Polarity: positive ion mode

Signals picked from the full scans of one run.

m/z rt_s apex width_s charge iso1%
342.153 280 2.3e1 3 - -
114.972 280 1.5e1 7 - -
165.055 281 3.8e1 4 - -
112.017 281 2.2e1 9 - -
577.145 281 3.6e1 5 - -
540.242 281 2.2e1 3 - -
157.998 282 1.1e1 4 - -
625.174 283 2.5e1 4 - -
625.189 284 2.6e1 4 - -
110.017 285 1.5e1 11 - -
139.986 285 1.3e1 6 - -
186.957 286 5.1e1 4 - -
112.962 287 2.1e1 5 - -
577.158 288 4.5e1 8 - -
114.968 289 1.1e1 5 - -
111.985 289 2.6e1 4 - -
823.203 291 6.0e1 3 - -
855.127 291 5.7e1 3 - -
854.135 291 4.7e1 3 - -
678.104 291 3.7e1 3 - -
805.228 291 5.3e1 4 - -
763.176 291 4.8e1 3 - -
774.495 292 3.9e1 4 - -
785.177 292 2.8e1 4 - -
798.664 292 2.2e1 3 - -
414.065 292 3.0e1 5 - -
829.134 292 2.2e1 3 - -
797.142 292 2.2e1 5 - -
839.626 292 1.3e1 4 - -
649.079 293 3.8e1 4 1 34
773.915 293 3.0e1 5 - -
914.115 293 1.3e1 5 - -
596.163 293 1.2e1 3 - -
177.054 293 5.4e1 6 - -
648.077 293 4.5e1 4 - -
413.069 294 4.5e1 5 2 45
159.965 294 1.6e1 5 - -
114.075 294 1.3e1 6 - -
385.127 295 4.4e1 5 - -
463.123 295 1.9e1 3 - -
145.930 295 1.4e1 7 - -
186.960 295 5.1e1 11 - -
677.172 295 2.4e1 3 - -
111.983 296 2.2e1 6 - -
141.961 297 5.4e1 19 - -
112.017 297 2.2e1 13 - -
115.964 297 2.2e1 5 - -
112.958 297 1.5e1 5 - -
567.168 297 4.4e1 3 - -
117.938 298 1.4e1 5 - -
273.164 298 1.1e1 6 - -
182.190 299 3.6e1 5 - -
700.189 299 3.0e1 3 - -
624.284 300 2.0e1 4 - -
802.224 300 1.2e1 5 - -
594.268 302 3.2e1 7 - -
438.099 302 2.4e1 4 - -
114.973 302 1.9e1 7 - -
158.002 303 1.4e1 7 - -
110.016 303 1.5e1 4 - -
611.181 303 1.1e1 3 - -
609.179 304 6.6e1 4 - -
559.138 305 1.2e1 2 - -
186.959 305 6.1e1 17 - -
117.962 305 1.1e1 4 - -
112.016 306 2.9e1 16 - -
156.968 306 1.4e1 5 - -
156.972 307 1.9e1 10 - -
317.032 307 6.0e1 4 - -
115.967 307 2.3e1 6 - -
145.929 307 1.8e1 13 - -
552.261 307 1.5e1 5 - -
143.958 307 1.1e1 5 - -
788.210 308 1.9e1 7 - -
111.981 309 2.5e1 8 - -
803.220 309 1.6e1 4 - -
117.937 309 1.2e1 7 - -
100.508 310 2.1e1 27 - -
139.987 310 1.2e1 4 - -
639.194 310 5.6e1 3 - -
594.269 310 3.0e1 4 - -
112.958 310 2.2e1 5 - -
171.991 310 1.8e1 6 - -
159.961 310 1.3e1 4 - -
112.519 311 1.2e1 3 - -
115.964 312 2.1e1 6 - -
154.966 313 1.1e1 6 - -
357.130 313 2.4e1 3 - -
169.977 314 2.5e1 15 - -
209.152 314 2.4e1 4 - -
401.156 314 2.1e1 6 - -
105.033 315 2.2e1 4 - -
550.246 315 1.6e1 4 - -
433.155 317 1.3e1 3 - -
633.074 318 4.1e1 3 - -
1531.312 318 3.9e1 2 1 44
522.253 318 2.9e1 3 - -
605.078 318 2.2e1 4 - -
117.937 318 1.1e1 2 - -
898.131 318 1.1e1 4 - -
525.121 318 3.0e1 4 - -
593.060 319 2.9e1 4 - -
829.186 319 2.3e1 3 - -
515.118 319 2.2e1 5 - -
156.966 319 1.7e1 12 - -
145.932 320 2.2e1 5 - -
955.255 320 2.1e1 5 - -
507.117 321 4.3e1 3 1 40
393.186 321 4.8e1 5 - -
424.123 321 2.2e1 3 - -
195.138 322 2.8e1 4 - -
149.956 322 1.2e1 5 - -
143.962 323 1.3e1 5 - -
111.986 324 3.3e1 6 - -
112.960 325 1.3e1 5 - -
158.001 326 1.4e1 6 - -
112.955 327 1.1e1 2 - -
719.217 328 3.6e1 6 - -
100.508 328 2.1e1 14 - -
114.973 328 2.0e1 5 - -
145.935 329 2.2e1 5 - -
744.218 330 6.1e1 4 - -
111.983 330 2.9e1 5 - -
331.081 331 5.2e1 3 - -
495.141 331 3.5e1 3 - -
156.974 331 1.3e1 4 - -
714.224 331 2.7e1 2 - -
671.198 332 2.1e1 4 - -
112.958 332 1.9e1 3 - -
835.266 333 1.8e1 7 - -
112.016 333 3.0e1 23 - -
801.211 334 3.7e1 5 - -
241.883 334 1.8e1 6 - -
595.287 335 1.3e1 3 - -
433.242 336 1.5e1 5 - -
159.964 337 1.7e1 5 - -
719.218 338 5.9e1 5 - -
186.960 339 6.5e1 22 - -
117.932 340 1.4e1 4 - -
114.974 340 1.0e1 5 - -
156.967 340 1.8e1 7 - -
111.980 341 2.4e1 5 - -
568.188 341 1.5e1 4 - -
171.990 342 1.9e1 6 - -
186.956 343 5.9e1 16 - -
117.956 343 1.6e1 4 - -
773.256 343 1.5e1 6 - -
171.995 344 2.2e1 7 - -
141.957 344 4.9e1 4 - -
771.206 345 4.5e1 4 - -
112.963 345 2.4e1 3 - -
149.953 345 2.1e1 9 - -
213.150 346 3.5e1 4 - -
169.981 347 2.2e1 5 - -
143.959 347 1.4e1 6 - -
258.887 347 1.7e1 3 - -
579.132 348 6.7e1 5 - -
111.983 348 3.1e1 21 - -
154.991 348 2.1e1 7 - -
331.080 348 4.5e1 3 - -
241.881 348 1.5e1 4 - -
171.991 349 1.6e1 3 - -
141.960 350 6.6e1 62 1 11
110.019 350 2.6e1 21 - -
169.976 351 2.7e1 6 - -
100.510 351 1.9e1 13 - -
111.520 351 1.1e1 4 - -
227.030 352 2.1e1 3 - -
114.971 352 1.5e1 5 - -
149.950 352 1.2e1 5 - -
121.031 353 1.3e1 3 - -
112.015 354 3.2e1 7 - -
139.040 354 2.5e1 2 - -
169.983 354 2.0e1 4 - -
689.203 355 1.8e1 4 - -
232.977 355 1.4e1 4 - -
358.140 356 1.7e1 5 - -
117.941 356 1.1e1 3 - -
142.962 356 1.1e1 4 - -
1704.965 357 1.9e1 4 - -
114.968 357 1.4e1 7 - -
111.522 357 1.3e1 3 - -
1705.248 359 1.6e1 6 - -
687.200 359 1.3e1 5 - -
186.960 359 5.9e1 5 - -
1461.818 360 4.6e1 5 - -
169.977 361 2.5e1 5 - -
171.993 361 1.9e1 6 - -
700.197 362 2.9e1 4 - -
143.960 362 2.0e1 5 - -
775.199 362 1.4e1 3 - -
100.007 363 1.1e1 3 - -
659.207 364 3.5e1 3 1 46
112.956 364 1.8e1 7 - -
115.967 364 2.8e1 21 - -
114.969 364 1.3e1 6 - -
117.958 364 1.1e1 5 - -
145.932 365 1.7e1 7 - -
149.953 365 1.7e1 5 - -
126.966 365 1.3e1 3 - -
331.082 366 1.2e1 3 - -
141.959 367 6.5e1 15 - -
171.992 367 2.0e1 10 - -
689.208 367 6.1e1 8 - -
145.928 367 1.9e1 6 - -
111.520 367 1.2e1 7 - -
169.975 368 1.8e1 4 - -
690.205 369 2.0e1 6 - -
303.890 369 1.3e1 9 - -
111.987 371 2.6e1 4 - -
342.314 372 1.5e1 2 - -
241.883 372 2.1e1 5 - -
182.991 373 1.5e1 2 - -
158.004 373 1.3e1 4 - -
111.981 374 2.7e1 3 - -
112.957 374 2.4e1 8 - -
114.972 374 1.6e1 9 - -
186.959 375 6.4e1 15 - -
115.970 375 1.9e1 8 - -
171.991 376 2.0e1 4 - -
159.965 376 1.7e1 4 - -
156.967 376 1.3e1 6 - -
100.507 376 2.2e1 4 - -
112.962 377 1.8e1 4 - -
143.961 377 1.6e1 3 - -
430.131 378 5.7e1 4 - -
431.123 380 1.7e1 4 - -
112.016 380 4.2e1 36 - -
154.986 380 2.5e1 4 - -
669.185 380 2.3e1 4 - -
184.983 380 1.5e1 3 - -
447.219 382 1.9e1 6 - -
149.951 382 1.6e1 6 - -
111.983 383 3.4e1 5 - -
169.980 383 2.5e1 7 - -
478.143 384 2.2e1 5 - -
478.159 384 1.9e1 5 - -
156.971 385 2.2e1 6 - -
139.990 385 1.9e1 6 - -
182.958 386 1.1e1 6 - -
111.517 386 1.1e1 4 - -
112.018 387 3.0e1 5 - -
115.966 388 2.6e1 20 - -
143.958 388 1.6e1 11 - -
419.096 389 3.2e1 6 - -
154.986 389 2.6e1 3 - -
112.954 389 1.7e1 2 - -
156.967 389 1.6e1 4 - -
111.982 390 3.5e1 20 - -
169.978 392 2.1e1 4 - -
303.889 392 1.5e1 9 - -
111.520 392 1.3e1 14 - -
114.975 393 1.3e1 5 - -
149.952 394 1.5e1 5 - -
156.968 394 1.9e1 6 - -
182.981 395 2.1e1 3 - -
140.994 395 1.5e1 4 - -
114.970 395 1.9e1 14 - -
112.962 396 2.1e1 5 - -
182.976 396 2.0e1 6 - -
112.016 397 3.9e1 8 - -
115.963 397 2.6e1 9 - -
145.928 398 1.9e1 10 - -
159.960 398 1.9e1 5 - -
149.951 399 1.1e1 4 - -
138.983 400 1.3e1 6 - -
186.959 401 6.6e1 8 - -
139.989 401 1.8e1 4 - -
169.981 402 2.8e1 10 - -
159.965 402 2.4e1 5 - -
112.959 404 2.0e1 11 - -
149.955 404 1.1e1 5 - -
143.961 405 1.9e1 14 - -
111.518 405 1.2e1 4 - -
115.962 406 2.9e1 3 - -
100.008 407 1.1e1 6 - -
171.996 407 2.3e1 5 - -
154.992 408 2.4e1 3 - -
156.966 408 2.0e1 4 - -
115.965 409 2.8e1 14 - -
241.884 409 2.1e1 3 - -
145.934 410 1.9e1 4 - -
182.976 410 1.8e1 8 - -
158.001 410 1.2e1 6 - -
169.978 410 3.1e1 11 - -
303.887 410 1.5e1 7 - -
117.955 411 1.1e1 4 - -
241.887 412 2.2e1 8 - -
154.987 415 1.9e1 3 - -
171.991 418 2.4e1 9 - -
111.519 418 2.0e1 11 - -
156.967 418 1.7e1 4 - -
169.974 418 2.5e1 3 - -
139.989 418 2.3e1 5 - -
143.962 419 2.2e1 6 - -
130.009 419 1.1e1 3 - -
158.004 420 1.8e1 6 - -
599.298 422 2.9e1 6 - -
114.972 422 2.1e1 14 - -
557.157 422 1.3e1 3 - -
497.147 423 3.3e1 6 - -
184.988 423 1.7e1 4 - -
117.933 423 1.1e1 3 - -
111.983 424 3.9e1 6 - -
303.884 424 1.2e1 3 - -
117.966 424 1.0e1 6 - -
241.888 425 2.4e1 5 - -
112.962 425 2.4e1 3 - -
169.983 425 2.3e1 5 - -
149.953 427 1.2e1 5 - -
171.994 428 2.4e1 22 - -
145.936 429 2.2e1 2 - -
195.138 430 5.0e1 8 - -
111.521 431 1.7e1 4 - -
383.151 431 2.2e1 4 - -
184.987 432 1.6e1 6 - -
145.929 432 1.5e1 2 - -
142.960 432 1.1e1 7 - -
158.002 433 1.3e1 6 - -
139.986 434 2.3e1 7 - -
154.996 435 2.1e1 5 - -
156.966 435 1.9e1 3 - -
149.950 435 1.2e1 5 - -
159.964 436 2.5e1 11 - -
117.938 438 1.2e1 4 - -
528.164 439 2.1e1 5 - -
149.949 441 1.1e1 5 - -
159.963 442 1.9e1 3 - -
115.964 443 3.0e1 17 - -
473.130 443 1.1e1 5 - -
186.962 444 6.6e1 6 - -
139.992 444 2.4e1 5 - -
241.882 446 1.8e1 11 - -
176.970 446 1.2e1 9 - -
169.977 448 2.8e1 12 - -
157.997 448 1.1e1 5 - -
111.984 449 4.2e1 37 - -
112.959 449 1.8e1 7 - -
303.883 450 1.4e1 4 - -
154.989 451 2.4e1 4 - -
113.017 451 1.2e1 9 - -
159.966 452 2.0e1 4 - -
238.062 453 2.1e1 6 - -
266.059 453 4.3e1 3 - -
147.115 453 2.7e1 4 - -
126.961 453 1.4e1 5 - -
277.215 454 6.6e1 3 - -
366.153 454 3.6e1 3 - -
165.129 454 3.6e1 8 - -
267.067 454 2.1e1 4 - -
283.069 454 1.4e1 5 - -
481.304 454 1.2e1 5 - -
142.960 454 1.2e1 4 - -
211.132 454 1.1e1 5 - -
385.161 455 3.1e1 4 - -
139.987 455 2.9e1 11 - -
165.981 455 1.1e1 2 - -
195.138 457 6.4e1 8 - -
149.132 457 2.4e1 6 - -
112.516 457 1.8e1 3 - -
149.953 457 1.2e1 3 - -
387.166 458 3.2e1 7 - -
362.294 458 1.8e1 3 - -
598.316 459 6.7e1 4 - -
601.314 459 2.5e1 2 - -
117.939 459 1.3e1 4 - -
196.138 459 1.2e1 4 - -
237.148 459 5.6e1 8 - -
133.102 459 2.7e1 9 - -
105.071 459 1.8e1 5 - -
180.148 460 5.1e1 4 - -
137.131 460 2.4e1 4 - -
267.088 460 1.6e1 5 - -
112.959 460 2.2e1 6 - -
272.090 460 1.3e1 3 - -
237.144 461 4.7e1 4 - -
182.986 461 1.8e1 5 - -
484.235 461 1.7e1 6 - -
159.960 461 1.6e1 6 - -
154.992 462 2.5e1 3 - -
143.962 462 1.8e1 6 - -
119.089 462 2.4e1 8 - -
270.086 462 1.8e1 9 - -
172.978 462 1.1e1 4 - -
309.107 463 2.7e1 3 - -
145.935 463 1.5e1 8 - -
484.243 463 2.2e1 6 - -
112.964 463 1.9e1 4 - -
486.259 463 1.1e1 3 - -
273.084 464 3.4e1 4 - -
137.134 464 2.4e1 5 - -
154.987 465 1.9e1 3 - -
121.097 465 1.2e1 4 - -
139.986 466 2.4e1 9 - -
186.956 467 6.6e1 5 - -
158.002 467 1.1e1 7 - -
100.013 468 1.1e1 8 - -
115.964 469 2.6e1 13 - -
141.959 469 5.8e1 12 1 16
111.519 471 1.5e1 8 - -
